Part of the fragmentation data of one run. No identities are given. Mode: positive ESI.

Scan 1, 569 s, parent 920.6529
mz,intensity
99.0798,45
117.0903,100
175.1333,66
244.1661,60
273.1889,61
302.2081,60
321.9319,48
621.4206,46
677.9749,47
679.4614,66
789.9894,65
916.6203,82
917.1241,73
917.6268,44

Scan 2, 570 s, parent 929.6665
mz,intensity
99.0805,14
117.0905,23
389.2536,15
447.2926,13
505.3348,14
563.3756,21
621.4156,19
679.4564,19
737.5018,19
853.5989,15
911.6270,14
926.6831,14
928.1594,22
929.6684,100

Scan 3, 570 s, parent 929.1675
mz,intensity
117.0907,13
175.1297,10
273.1927,9
389.2509,9
447.2903,10
505.3362,9
563.3785,12
621.4233,18
622.4186,9
679.4584,10
737.5031,12
795.5464,17
926.6995,12
929.1670,100

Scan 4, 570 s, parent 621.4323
mz,intensity
81.0301,61
99.0790,38
117.0912,100
175.1324,32
186.1250,46
247.8295,40
267.1761,41
380.2495,36
389.2541,47
447.2932,41
467.3110,66
505.3343,38
619.0751,36
619.3730,92

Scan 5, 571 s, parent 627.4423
mz,intensity
99.0786,58
117.0895,77
186.1238,93
215.1468,75
247.1589,44
267.1801,100
305.8760,57
380.2487,54
389.2528,52
447.2933,65
467.3058,44
505.3344,46
525.3522,46
621.4244,46

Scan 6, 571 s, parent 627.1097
mz,intensity
81.0304,100
117.0910,55
175.1334,84
186.1237,90
215.1437,81
247.8314,58
305.8716,52
325.2218,77
389.2519,63
447.2890,87
496.3289,72
505.3337,74
563.3767,84
621.4244,78

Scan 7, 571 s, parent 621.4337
mz,intensity
117.0907,85
175.1336,70
186.1262,74
247.8314,76
380.2497,47
389.2509,52
438.2881,55
447.2917,73
467.3082,57
496.3312,46
618.7456,53
619.0843,50
619.3656,100
619.4095,70

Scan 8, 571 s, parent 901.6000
mz,intensity
87.0433,12
287.1828,3
337.1060,3
475.2858,3
841.9143,4
842.2555,4
878.5918,7
879.1047,6
879.6082,5
897.1382,3
899.1205,26
899.2681,3
899.6189,20
901.6005,100

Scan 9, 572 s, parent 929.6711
mz,intensity
117.0900,9
447.2873,7
505.3341,10
563.3759,9
621.4201,14
679.4603,13
680.4601,7
737.5057,8
795.5455,12
853.5844,8
926.6965,6
927.1927,8
928.1642,8
929.6710,100

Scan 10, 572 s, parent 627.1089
mz,intensity
117.0923,55
215.1458,63
233.1739,87
244.1666,54
247.8296,50
248.1649,64
267.1776,100
305.8730,52
325.2212,54
389.2530,69
438.2914,54
447.2921,100
505.3368,60
621.4205,65

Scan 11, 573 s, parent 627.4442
mz,intensity
81.0301,42
99.0817,60
117.0908,100
233.1756,50
247.8309,100
305.8706,67
306.2058,58
313.1966,44
389.2506,75
447.2933,66
505.3324,64
563.3778,62
621.4214,66
627.4476,59

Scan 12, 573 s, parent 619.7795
mz,intensity
117.0913,96
175.1342,45
215.1468,48
233.1766,49
247.8309,86
267.1773,100
273.1865,45
389.2517,61
409.2716,77
438.2855,48
447.2927,95
467.3091,50
496.3343,43
505.3341,50

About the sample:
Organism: Homo sapiens
Mass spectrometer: maXis
Sample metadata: material: feces
Title: Danone fermentation study
